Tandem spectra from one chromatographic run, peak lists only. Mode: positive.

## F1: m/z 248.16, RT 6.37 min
{"mz": [230.103, 206.175, 231.020, 202.194, 188.145, 204.122, 203.197, 220.124, 233.285, 205.014],
 "rel": [100, 33, 22, 14, 14, 13, 9, 8, 8, 7]}

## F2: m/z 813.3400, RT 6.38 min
{"mz": [795.044, 766.994, 730.834, 586.110, 751.218, 651.215, 361.236, 447.716, 796.291, 593.465],
 "rel": [100, 40, 25, 25, 23, 18, 17, 17, 15, 15]}

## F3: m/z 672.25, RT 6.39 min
{"mz": [654.091, 572.307, 655.124, 628.144, 554.100, 636.745, 472.258, 627.302, 649.401, 653.375],
 "rel": [100, 56, 37, 17, 16, 16, 10, 10, 10, 9]}

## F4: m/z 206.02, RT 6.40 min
{"mz": [188.035, 85.900, 164.056, 189.025, 176.121, 162.019, 187.116, 178.074, 149.986, 160.144],
 "rel": [100, 17, 16, 13, 12, 12, 9, 8, 8, 6]}

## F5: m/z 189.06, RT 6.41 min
{"mz": [103.029, 170.998, 85.952, 160.953, 172.134, 167.130, 145.004, 165.082, 148.140, 167.848],
 "rel": [100, 84, 77, 27, 22, 18, 14, 13, 12, 11]}

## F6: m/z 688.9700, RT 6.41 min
{"mz": [671.144, 670.223, 652.444, 656.195, 653.183, 643.189, 669.692, 627.291, 549.415, 457.474],
 "rel": [100, 82, 31, 20, 20, 17, 16, 14, 14, 11]}

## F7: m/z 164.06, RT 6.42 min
{"mz": [121.904, 146.893, 82.904, 86.957, 89.919, 145.940, 104.969, 72.967, 112.913, 135.912],
 "rel": [100, 62, 34, 29, 26, 20, 15, 12, 12, 7]}

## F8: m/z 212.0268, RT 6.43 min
{"mz": [194.016, 193.052, 190.015, 149.875, 149.030, 99.939, 188.982, 166.092, 165.059, 195.080],
 "rel": [100, 49, 47, 35, 34, 30, 27, 25, 16, 13]}

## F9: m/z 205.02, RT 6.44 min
{"mz": [187.048, 85.939, 143.037, 177.029, 141.945, 188.135, 183.070, 196.218, 163.022, 176.136],
 "rel": [100, 47, 26, 24, 22, 21, 16, 16, 15, 11]}

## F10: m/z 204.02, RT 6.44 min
{"mz": [185.948, 168.024, 125.954, 141.978, 85.949, 160.072, 144.045, 187.108, 137.983, 195.045],
 "rel": [100, 45, 44, 21, 16, 16, 14, 14, 12, 11]}

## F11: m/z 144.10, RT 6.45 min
{"mz": [125.920, 116.054, 87.986, 127.055, 101.884, 98.031, 85.002, 86.093, 58.887, 103.073],
 "rel": [100, 22, 20, 17, 14, 13, 12, 7, 7, 7]}

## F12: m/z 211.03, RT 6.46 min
{"mz": [193.040, 192.063, 165.027, 148.946, 193.964, 169.124, 100.089, 183.088, 189.017, 164.097],
 "rel": [100, 67, 25, 22, 20, 19, 17, 16, 14, 9]}

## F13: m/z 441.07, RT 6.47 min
{"mz": [423.115, 422.196, 424.073, 405.037, 396.143, 395.168, 397.131, 394.145, 404.135, 379.274],
 "rel": [100, 54, 24, 21, 15, 11, 11, 10, 10, 9]}

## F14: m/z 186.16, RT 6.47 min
{"mz": [167.991, 126.068, 140.093, 143.985, 126.971, 169.055, 138.126, 158.175, 112.064, 88.003],
 "rel": [100, 34, 32, 24, 13, 12, 12, 11, 7, 6]}

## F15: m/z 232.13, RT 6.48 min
{"mz": [201.024, 214.022],
 "rel": [100, 11]}

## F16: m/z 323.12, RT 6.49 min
{"mz": [305.057, 306.068, 277.069, 279.023, 304.203, 287.195, 263.054, 291.213, 210.073, 295.156],
 "rel": [100, 26, 15, 14, 13, 8, 6, 6, 6, 5]}

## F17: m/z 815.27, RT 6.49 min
{"mz": [797.038, 682.220, 735.393, 646.756, 798.214, 644.680, 803.073, 749.081, 696.366, 551.235],
 "rel": [100, 32, 27, 19, 19, 15, 15, 13, 11, 11]}

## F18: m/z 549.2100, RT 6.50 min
{"mz": [531.107, 530.219, 532.081, 505.146, 514.107, 512.834, 487.169, 539.553, 540.435, 503.049],
 "rel": [100, 33, 25, 21, 18, 13, 10, 10, 9, 9]}

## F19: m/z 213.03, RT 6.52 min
{"mz": [195.060, 194.035, 154.145, 99.910, 190.993, 152.147, 167.063, 185.070, 138.104, 149.965],
 "rel": [100, 65, 48, 31, 27, 25, 23, 18, 15, 15]}

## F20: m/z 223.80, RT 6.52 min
{"mz": [206.043, 205.007, 149.065, 147.981, 149.986, 87.883, 177.058, 181.096, 196.054, 163.150],
 "rel": [100, 82, 42, 33, 27, 15, 14, 10, 10, 10]}

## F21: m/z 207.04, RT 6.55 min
{"mz": [189.029, 179.133, 190.072, 164.959, 163.056, 188.094, 183.902, 161.085, 86.036, 192.117],
 "rel": [100, 10, 9, 8, 8, 6, 5, 5, 4, 4]}

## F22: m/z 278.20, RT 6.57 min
{"mz": [174.119, 260.126, 236.131, 156.074, 261.017, 232.067, 218.098, 234.074, 216.134, 242.141],
 "rel": [100, 41, 31, 11, 10, 7, 4, 4, 3, 3]}

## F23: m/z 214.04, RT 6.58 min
{"mz": [196.066, 214.040, 168.051, 154.036, 195.129, 127.902, 197.132, 158.048, 198.029, 156.128],
 "rel": [100, 48, 48, 39, 24, 15, 13, 13, 13, 12]}

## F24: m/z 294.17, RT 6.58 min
{"mz": [276.157, 277.026, 234.080, 250.087, 248.037, 162.086, 275.134, 232.175, 249.115, 258.110],
 "rel": [100, 24, 18, 17, 15, 13, 10, 8, 8, 7]}

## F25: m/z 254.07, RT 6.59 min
{"mz": [236.064, 235.135, 101.986, 180.009, 208.064, 209.199, 237.012, 210.203, 222.831, 217.986],
 "rel": [100, 90, 29, 18, 10, 9, 9, 6, 6, 6]}

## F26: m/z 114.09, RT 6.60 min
{"mz": [95.887, 72.943, 97.009, 68.882, 67.892, 70.976, 71.991, 84.006],
 "rel": [100, 65, 28, 21, 10, 9, 5, 3]}

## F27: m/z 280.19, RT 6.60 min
{"mz": [262.097, 263.032, 236.122, 234.085, 165.092, 248.050, 252.082, 270.986, 220.113, 244.196],
 "rel": [100, 20, 13, 13, 8, 7, 6, 5, 5, 5]}

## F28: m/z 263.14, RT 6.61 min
{"mz": [245.068, 217.111, 244.094, 219.148, 233.203, 246.093, 235.151, 221.065, 218.037, 203.038],
 "rel": [100, 22, 19, 15, 14, 13, 12, 8, 8, 7]}

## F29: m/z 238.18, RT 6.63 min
{"mz": [220.015, 178.030, 192.070, 194.004, 221.017, 210.062, 138.099, 164.073, 178.922, 229.162],
 "rel": [100, 56, 16, 14, 10, 10, 9, 9, 5, 5]}

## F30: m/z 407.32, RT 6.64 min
{"mz": [389.115, 390.109, 363.179, 371.128, 361.068, 345.115, 372.254, 362.144, 398.462, 364.190],
 "rel": [100, 47, 19, 13, 10, 8, 8, 6, 6, 5]}

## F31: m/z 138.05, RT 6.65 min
{"mz": [95.898, 119.963, 109.978, 121.117, 111.090, 81.938, 96.919, 68.897, 90.976],
 "rel": [100, 57, 47, 19, 15, 7, 7, 6, 5]}

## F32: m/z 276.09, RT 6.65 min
{"mz": [258.033, 257.105, 230.104, 259.206, 232.068, 216.140, 248.161, 245.984, 240.114, 202.255],
 "rel": [100, 27, 15, 13, 11, 10, 7, 7, 7, 6]}

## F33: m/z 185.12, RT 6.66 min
{"mz": [167.074, 157.105, 149.126, 139.043, 125.024, 141.187, 127.109, 143.104, 164.014, 168.057],
 "rel": [100, 13, 13, 9, 9, 6, 6, 6, 5, 4]}

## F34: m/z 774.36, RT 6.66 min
{"mz": [756.168, 734.259, 730.171, 737.872, 617.326, 598.099, 756.787, 731.055, 582.861, 765.984],
 "rel": [100, 25, 16, 15, 14, 14, 14, 13, 12, 11]}

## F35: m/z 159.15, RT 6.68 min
{"mz": [114.011, 140.972, 112.990, 126.841, 141.978],
 "rel": [100, 47, 8, 6, 5]}

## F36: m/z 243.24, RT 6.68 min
{"mz": [225.010, 226.130, 212.156, 156.056, 187.114, 199.058, 173.093, 201.152, 198.196, 215.154],
 "rel": [100, 45, 41, 21, 17, 17, 15, 14, 13, 12]}

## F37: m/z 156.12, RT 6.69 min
{"mz": [137.906, 113.923, 109.954, 127.928, 72.968, 139.105, 83.943, 74.030, 111.941, 96.859],
 "rel": [100, 84, 26, 26, 24, 15, 13, 12, 8, 6]}

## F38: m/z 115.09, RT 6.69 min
{"mz": [96.961, 97.972, 69.979, 69.014, 67.916, 71.909, 84.983, 71.054],
 "rel": [100, 33, 18, 9, 6, 5, 5, 5]}

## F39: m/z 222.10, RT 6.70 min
{"mz": [148.029, 204.095, 87.929, 129.953, 180.012, 115.991, 203.103, 162.000, 101.954, 146.923],
 "rel": [100, 48, 25, 15, 9, 9, 5, 5, 4, 3]}

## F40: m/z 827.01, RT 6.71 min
{"mz": [808.275, 809.146, 625.439, 810.500, 791.290, 677.229, 774.152, 675.587, 668.425, 783.084],
 "rel": [100, 80, 37, 34, 32, 29, 29, 26, 26, 23]}

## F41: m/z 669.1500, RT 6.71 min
{"mz": [651.120, 632.905, 650.147, 625.298, 607.118, 623.035, 565.491, 634.276, 652.303, 474.117],
 "rel": [100, 47, 44, 35, 30, 22, 21, 20, 17, 16]}

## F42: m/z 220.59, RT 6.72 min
{"mz": [203.122, 202.038, 177.096, 174.205, 177.889, 204.107, 193.151, 179.135, 175.139, 165.113],
 "rel": [100, 24, 10, 9, 8, 7, 7, 6, 6, 6]}

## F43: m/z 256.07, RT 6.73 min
{"mz": [181.968, 238.047, 150.011, 87.928, 237.030, 148.020, 210.100, 130.036, 162.052, 196.036],
 "rel": [100, 83, 80, 70, 25, 18, 15, 14, 13, 12]}

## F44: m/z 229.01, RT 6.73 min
{"mz": [113.959, 114.973, 210.118, 211.023, 115.940, 229.013, 168.094, 212.049, 182.051, 183.158],
 "rel": [100, 87, 51, 49, 41, 37, 19, 18, 10, 9]}

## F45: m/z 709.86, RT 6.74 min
{"mz": [691.240, 692.285, 639.386, 673.349, 596.132, 679.774, 665.126, 558.030, 587.906, 295.175],
 "rel": [100, 89, 20, 19, 17, 16, 16, 14, 14, 14]}

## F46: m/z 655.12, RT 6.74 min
{"mz": [636.193, 636.878, 637.411, 619.166, 638.208, 610.299, 611.382, 509.247, 551.433, 618.131],
 "rel": [100, 62, 57, 32, 24, 22, 19, 15, 12, 12]}

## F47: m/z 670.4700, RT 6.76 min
{"mz": [652.038, 653.285, 652.551, 635.161, 626.291, 376.005, 660.633, 654.223, 580.790, 638.078],
 "rel": [100, 66, 33, 20, 19, 15, 13, 12, 12, 11]}

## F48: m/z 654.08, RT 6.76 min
{"mz": [636.205, 635.200, 618.065, 637.152, 608.363, 610.326, 479.352, 514.181, 601.062, 593.389],
 "rel": [100, 87, 43, 33, 23, 22, 20, 20, 18, 18]}

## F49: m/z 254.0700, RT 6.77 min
{"mz": [87.994, 148.039, 161.956, 129.950, 179.945, 170.028, 236.018, 222.059, 102.034, 237.106],
 "rel": [100, 52, 48, 43, 43, 34, 25, 18, 17, 14]}

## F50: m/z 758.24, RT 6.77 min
{"mz": [740.177, 599.353, 741.106, 670.076, 631.479, 714.280, 722.433, 546.362, 550.176, 746.112],
 "rel": [100, 29, 17, 15, 12, 12, 11, 10, 9, 9]}

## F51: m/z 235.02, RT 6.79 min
{"mz": [217.016, 216.086, 191.052, 174.066, 149.038, 213.097, 178.998, 204.999, 192.182, 218.186],
 "rel": [100, 50, 34, 27, 26, 22, 14, 13, 13, 13]}

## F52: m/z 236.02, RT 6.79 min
{"mz": [218.013, 217.094, 149.923, 149.104, 190.090, 219.078, 179.065, 214.087, 192.002, 194.027],
 "rel": [100, 24, 22, 15, 13, 11, 10, 9, 9, 9]}

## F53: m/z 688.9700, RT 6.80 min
{"mz": [670.191, 671.051, 653.104, 645.305, 671.706, 644.380, 626.090, 652.229, 638.284, 679.447],
 "rel": [100, 76, 28, 25, 21, 17, 12, 10, 10, 9]}

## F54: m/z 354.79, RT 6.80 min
{"mz": [336.138, 337.036, 338.092, 309.129, 318.090, 319.124, 310.243, 307.920, 292.088, 311.199],
 "rel": [100, 80, 14, 12, 10, 9, 9, 9, 8, 7]}

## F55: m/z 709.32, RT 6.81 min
{"mz": [691.109, 700.130, 692.159, 665.039, 629.202, 665.891, 646.378, 677.215, 635.966, 647.351],
 "rel": [100, 25, 24, 22, 14, 11, 9, 9, 9, 8]}

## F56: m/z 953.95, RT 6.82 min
{"mz": [917.478, 927.068, 812.051, 936.263, 636.375, 611.280, 935.286, 800.051, 567.438, 918.746],
 "rel": [100, 55, 54, 51, 50, 49, 36, 32, 25, 25]}

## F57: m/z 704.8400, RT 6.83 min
{"mz": [686.169, 687.006, 695.945, 660.183, 639.707, 642.183, 556.171, 667.781, 366.806, 626.212],
 "rel": [100, 57, 29, 28, 17, 15, 15, 13, 12, 12]}

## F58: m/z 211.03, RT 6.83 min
{"mz": [193.048, 192.041, 164.915, 169.151, 201.844, 183.206, 174.970, 179.035, 167.179, 194.142],
 "rel": [100, 72, 24, 24, 19, 15, 13, 12, 11, 10]}

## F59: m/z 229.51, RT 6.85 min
{"mz": [210.980, 183.082, 85.931, 212.195, 201.052, 143.095, 213.256, 114.941, 202.258, 116.088],
 "rel": [100, 34, 32, 30, 23, 22, 20, 12, 11, 10]}

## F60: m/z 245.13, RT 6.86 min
{"mz": [227.123, 158.132, 228.088, 199.057, 201.126, 236.058, 144.949, 203.125, 226.185, 185.019],
 "rel": [100, 44, 32, 24, 22, 15, 14, 14, 12, 10]}

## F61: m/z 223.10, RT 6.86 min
{"mz": [204.039, 205.073, 147.988, 129.925, 116.010, 148.943, 130.985, 87.884, 98.014, 177.111],
 "rel": [100, 93, 66, 48, 44, 28, 21, 19, 15, 12]}

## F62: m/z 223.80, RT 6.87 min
{"mz": [205.005, 206.016, 149.941, 147.955, 149.015, 116.007, 130.946, 130.052, 87.929, 116.966],
 "rel": [100, 84, 44, 27, 27, 22, 14, 13, 13, 12]}

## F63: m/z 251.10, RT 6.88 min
{"mz": [233.033, 208.118, 232.136, 205.073, 234.110],
 "rel": [100, 7, 5, 4, 3]}

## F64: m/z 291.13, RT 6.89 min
{"mz": [273.118, 274.213, 247.043, 291.132, 272.121, 245.067, 246.111, 255.042, 230.979, 232.175],
 "rel": [100, 38, 26, 25, 17, 15, 9, 9, 8, 7]}

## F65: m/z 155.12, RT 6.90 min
{"mz": [72.962, 136.941, 108.973, 127.026, 95.063, 112.992, 138.125, 113.909, 96.026, 98.995],
 "rel": [100, 43, 19, 18, 18, 13, 11, 11, 5, 4]}

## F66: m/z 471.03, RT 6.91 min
{"mz": [453.076, 452.126, 433.857, 435.150, 286.033, 226.965, 426.202, 454.174, 424.991, 427.207],
 "rel": [100, 82, 19, 19, 17, 16, 15, 14, 11, 9]}

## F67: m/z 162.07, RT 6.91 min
{"mz": [119.931, 118.920, 145.015, 137.976],
 "rel": [100, 38, 3, 3]}

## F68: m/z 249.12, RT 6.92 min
{"mz": [231.122, 230.137, 231.976, 203.092, 204.158, 206.975, 189.134, 205.114, 221.158, 239.726],
 "rel": [100, 27, 19, 13, 11, 10, 8, 8, 8, 7]}

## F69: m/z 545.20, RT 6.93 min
{"mz": [527.033, 517.068, 354.091, 528.117, 526.236, 499.178, 500.089, 510.060, 536.204, 501.204],
 "rel": [100, 61, 47, 47, 28, 23, 22, 14, 12, 12]}

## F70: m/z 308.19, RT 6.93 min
{"mz": [290.145, 291.106, 262.131, 264.090, 289.149, 272.168, 248.167, 244.092, 250.110, 263.162],
 "rel": [100, 46, 17, 13, 9, 9, 8, 8, 7, 7]}

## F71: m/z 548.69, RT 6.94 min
{"mz": [531.024, 530.129, 503.194, 504.139, 513.285, 512.129, 512.745, 487.021, 505.160, 419.275],
 "rel": [100, 94, 22, 18, 18, 17, 16, 15, 13, 12]}

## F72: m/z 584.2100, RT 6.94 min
{"mz": [566.049, 567.117, 549.059, 565.151, 548.071, 574.758, 538.118, 521.402, 540.201, 522.043],
 "rel": [100, 30, 17, 14, 11, 11, 10, 8, 8, 8]}

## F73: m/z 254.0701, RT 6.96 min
{"mz": [87.970, 148.040, 162.039, 129.965, 179.932, 235.989, 170.035, 101.998, 116.005, 235.041],
 "rel": [100, 59, 59, 46, 45, 40, 28, 19, 17, 11]}

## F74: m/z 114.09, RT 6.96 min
{"mz": [95.957, 78.882, 96.880, 68.890, 72.891, 68.046, 71.901, 84.046],
 "rel": [100, 73, 32, 19, 17, 8, 7, 3]}

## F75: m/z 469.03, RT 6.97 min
{"mz": [451.125, 450.207, 425.168, 452.216, 432.957, 424.127, 432.078, 423.179, 406.081, 284.022],
 "rel": [100, 100, 23, 21, 20, 14, 13, 13, 11, 9]}

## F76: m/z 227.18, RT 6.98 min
{"mz": [113.935, 209.104, 168.202, 210.023, 181.006, 199.081, 191.122, 218.236, 184.981, 166.117],
 "rel": [100, 71, 11, 11, 9, 9, 6, 6, 5, 4]}

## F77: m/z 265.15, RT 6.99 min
{"mz": [247.069, 165.955, 219.239, 248.168, 229.104, 221.093, 205.100, 237.154, 203.148, 193.156],
 "rel": [100, 26, 16, 13, 7, 7, 6, 5, 5, 4]}

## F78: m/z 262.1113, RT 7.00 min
{"mz": [244.042, 244.931, 227.021, 215.981, 218.059, 220.069, 243.134, 202.096],
 "rel": [100, 18, 10, 7, 7, 4, 4, 3]}

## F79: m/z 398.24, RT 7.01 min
{"mz": [380.026, 227.122, 381.062, 199.065, 354.227, 352.154, 298.173, 362.146, 336.064, 337.887],
 "rel": [100, 28, 26, 11, 11, 11, 9, 7, 6, 6]}

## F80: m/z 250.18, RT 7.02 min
{"mz": [232.114, 233.010, 204.199, 206.253, 208.111, 189.882, 222.158, 156.069, 188.089, 219.983],
 "rel": [100, 10, 9, 8, 6, 5, 5, 5, 3, 3]}

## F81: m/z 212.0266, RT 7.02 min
{"mz": [194.059, 152.136, 166.023, 195.007, 193.026, 184.091, 167.012, 203.196, 137.960, 170.074],
 "rel": [100, 25, 25, 20, 17, 11, 9, 9, 8, 8]}

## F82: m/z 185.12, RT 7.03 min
{"mz": [166.932, 124.977, 157.061, 142.895, 149.052, 168.131, 139.045, 84.988],
 "rel": [100, 18, 16, 6, 6, 5, 4, 3]}

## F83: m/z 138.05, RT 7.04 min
{"mz": [120.983, 95.967, 119.870, 96.939, 110.956, 81.882, 94.924, 66.991, 107.951, 55.996],
 "rel": [100, 94, 54, 18, 16, 9, 8, 7, 6, 5]}

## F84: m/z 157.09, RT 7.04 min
{"mz": [138.958, 96.964, 92.966, 110.924],
 "rel": [100, 23, 11, 8]}

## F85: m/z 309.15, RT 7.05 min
{"mz": [291.069, 290.186, 292.080, 263.092, 247.221, 265.218, 273.072, 248.207, 264.115, 262.212],
 "rel": [100, 27, 20, 14, 12, 8, 8, 8, 7, 7]}

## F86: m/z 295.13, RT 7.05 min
{"mz": [277.088, 251.157, 276.188, 249.144, 278.028, 233.109, 237.139, 166.082, 250.118, 259.199],
 "rel": [100, 47, 30, 15, 14, 13, 9, 8, 7, 7]}

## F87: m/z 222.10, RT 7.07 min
{"mz": [204.020, 147.993, 130.011, 116.007, 87.906, 203.117, 180.036, 97.990, 144.042, 162.052],
 "rel": [100, 73, 32, 31, 16, 16, 11, 9, 8, 4]}

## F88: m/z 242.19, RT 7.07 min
{"mz": [224.125, 200.107, 207.134, 182.049, 225.145, 195.963, 152.982, 165.084],
 "rel": [100, 30, 15, 11, 10, 6, 5, 5]}

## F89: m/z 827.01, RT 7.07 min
{"mz": [809.213, 808.177, 783.001, 799.806, 656.380, 662.423, 782.367, 694.007, 719.313, 737.365],
 "rel": [100, 62, 31, 16, 15, 15, 15, 15, 14, 12]}

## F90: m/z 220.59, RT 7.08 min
{"mz": [203.097, 202.039, 178.096, 176.099, 177.064, 164.129, 179.091, 175.056, 174.171, 204.022],
 "rel": [100, 73, 22, 19, 18, 11, 10, 10, 9, 6]}

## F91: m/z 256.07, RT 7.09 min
{"mz": [182.009, 150.003, 238.071, 87.898, 237.149, 196.079, 162.003, 209.132, 164.017, 147.942],
 "rel": [100, 74, 74, 61, 32, 27, 20, 18, 17, 14]}

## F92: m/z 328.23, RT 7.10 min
{"mz": [283.146, 310.118, 311.017, 292.066, 284.045, 282.102, 268.117, 292.898],
 "rel": [100, 67, 12, 10, 7, 6, 5, 4]}

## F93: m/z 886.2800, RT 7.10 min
{"mz": [867.904, 886.277, 289.093, 836.857, 771.405, 506.224, 841.210, 689.485, 594.381, 777.970],
 "rel": [100, 77, 23, 19, 18, 17, 16, 14, 14, 12]}

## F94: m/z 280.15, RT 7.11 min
{"mz": [262.114, 147.992, 146.992, 236.175, 234.159, 263.128, 244.143, 235.183, 218.266, 220.207],
 "rel": [100, 27, 13, 12, 12, 11, 11, 9, 8, 7]}

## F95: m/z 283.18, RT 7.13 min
{"mz": [265.074, 133.036, 177.027, 88.894, 195.002, 237.059, 239.175, 266.174, 247.033, 221.123],
 "rel": [100, 99, 96, 60, 27, 21, 18, 18, 9, 9]}

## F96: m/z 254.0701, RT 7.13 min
{"mz": [87.922, 147.996, 236.980, 179.953, 236.077, 162.002, 130.035, 101.972, 222.037, 170.024],
 "rel": [100, 52, 50, 47, 46, 37, 28, 22, 19, 15]}

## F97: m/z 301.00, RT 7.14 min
{"mz": [283.034, 284.123, 282.135, 255.025],
 "rel": [100, 16, 10, 7]}

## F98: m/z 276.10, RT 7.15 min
{"mz": [258.093, 232.164, 259.003, 230.153, 216.189, 248.254, 257.251, 240.106, 172.181, 188.228],
 "rel": [100, 22, 15, 15, 13, 12, 12, 8, 7, 7]}

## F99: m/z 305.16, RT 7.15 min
{"mz": [305.159, 287.090, 288.091, 286.149, 262.083, 261.090, 260.234, 277.050, 206.110, 244.238],
 "rel": [100, 50, 16, 13, 11, 10, 10, 6, 5, 4]}

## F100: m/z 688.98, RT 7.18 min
{"mz": [670.135, 671.136, 653.098, 645.332, 644.160, 626.910, 666.269, 608.177, 633.930, 579.551],
 "rel": [100, 95, 20, 16, 15, 14, 13, 13, 12, 12]}

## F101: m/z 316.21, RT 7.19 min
{"mz": [298.159, 101.975, 299.069, 270.061, 256.049, 272.100, 271.085, 288.216, 123.041, 307.333],
 "rel": [100, 38, 26, 19, 14, 13, 13, 11, 11, 11]}

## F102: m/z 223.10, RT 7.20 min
{"mz": [204.040, 130.013, 116.044, 205.063, 148.014, 97.954, 144.007, 87.912, 131.006, 117.002],
 "rel": [100, 45, 37, 27, 23, 14, 14, 8, 8, 6]}

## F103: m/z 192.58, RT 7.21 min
{"mz": [184.001, 174.033, 174.997, 150.869, 175.984, 163.997, 164.903, 147.066, 149.975, 119.061],
 "rel": [100, 44, 22, 11, 8, 7, 6, 5, 5, 4]}

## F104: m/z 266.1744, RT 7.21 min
{"mz": [248.013, 178.105, 219.997, 249.068, 206.120, 238.052, 222.090, 180.127, 234.142, 207.123],
 "rel": [100, 61, 17, 10, 10, 7, 7, 5, 5, 5]}

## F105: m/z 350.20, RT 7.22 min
{"mz": [332.156, 333.145, 306.187, 304.195, 314.159, 331.411, 290.301, 288.232, 305.167, 286.286],
 "rel": [100, 20, 19, 11, 8, 7, 6, 5, 4, 3]}

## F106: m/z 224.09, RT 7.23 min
{"mz": [206.042, 205.039, 115.970, 129.969, 131.987, 148.028, 98.018, 149.979, 130.971, 117.002],
 "rel": [100, 49, 30, 22, 16, 14, 13, 12, 12, 10]}

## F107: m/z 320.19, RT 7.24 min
{"mz": [302.114, 176.023, 303.143, 274.177, 276.180, 258.081, 284.120, 230.204, 292.176, 201.103],
 "rel": [100, 46, 22, 20, 15, 10, 7, 6, 6, 5]}

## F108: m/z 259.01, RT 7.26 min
{"mz": [241.032, 240.152, 231.190, 214.073, 242.209, 173.017, 212.959, 230.101, 198.978, 216.055],
 "rel": [100, 100, 33, 30, 25, 23, 23, 22, 22, 20]}

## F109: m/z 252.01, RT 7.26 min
{"mz": [234.082, 233.029, 206.186, 207.161, 208.036, 191.994, 205.101, 235.087, 220.044, 224.171],
 "rel": [100, 55, 12, 12, 10, 10, 9, 9, 8, 8]}

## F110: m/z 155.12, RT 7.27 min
{"mz": [72.882, 136.946, 126.877, 95.010, 96.930, 108.991, 138.070, 98.902, 92.982, 125.144],
 "rel": [100, 74, 25, 23, 17, 14, 9, 5, 4, 3]}

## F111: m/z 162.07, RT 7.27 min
{"mz": [119.870, 118.941, 137.931, 144.068],
 "rel": [100, 42, 3, 3]}

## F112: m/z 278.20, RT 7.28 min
{"mz": [174.066, 260.159, 236.106, 156.076, 261.099, 242.056, 218.124, 232.119, 234.152],
 "rel": [100, 35, 26, 8, 5, 4, 4, 4, 3]}

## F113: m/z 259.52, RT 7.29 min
{"mz": [242.093, 241.088, 214.066, 236.975, 172.970, 232.198, 216.087, 231.092, 215.150, 100.087],
 "rel": [100, 93, 49, 42, 34, 22, 21, 21, 18, 14]}

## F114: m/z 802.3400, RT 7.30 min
{"mz": [784.253, 708.794, 783.749, 714.675, 785.008, 758.139, 766.012, 753.325, 670.028, 695.282],
 "rel": [100, 34, 33, 29, 26, 25, 23, 16, 15, 15]}

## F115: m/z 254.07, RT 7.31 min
{"mz": [236.017, 87.971, 179.984, 235.124, 148.026, 162.020, 101.981, 170.079, 129.952, 208.080],
 "rel": [100, 55, 44, 38, 31, 30, 20, 17, 17, 11]}

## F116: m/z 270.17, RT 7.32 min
{"mz": [252.122, 234.072, 210.082, 192.052, 238.126, 224.083, 253.183, 235.046, 226.017, 241.956],
 "rel": [100, 84, 52, 51, 20, 19, 16, 7, 7, 6]}

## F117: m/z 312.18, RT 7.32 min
{"mz": [294.147, 250.130, 276.082, 268.256, 295.082, 266.086, 252.183, 234.229, 280.205, 277.178],
 "rel": [100, 22, 21, 13, 12, 10, 9, 5, 5, 4]}

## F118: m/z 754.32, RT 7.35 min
{"mz": [736.095, 737.087, 718.255, 674.443, 710.373, 745.069, 737.776, 517.677, 692.155, 656.267],
 "rel": [100, 40, 36, 35, 25, 17, 16, 14, 13, 11]}

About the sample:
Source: Spheciospongia vesparium
Instrument: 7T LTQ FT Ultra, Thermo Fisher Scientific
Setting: near-shore hard bottom reef
Method: reverse phase LC, positive ESI, FT-ICR
Material: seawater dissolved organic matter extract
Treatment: exhalent seawater
Title: MetaboLights MTBLS281 - GNPS Sponge exhalent seawater contains a unique chemical profile of dissolved organic matter
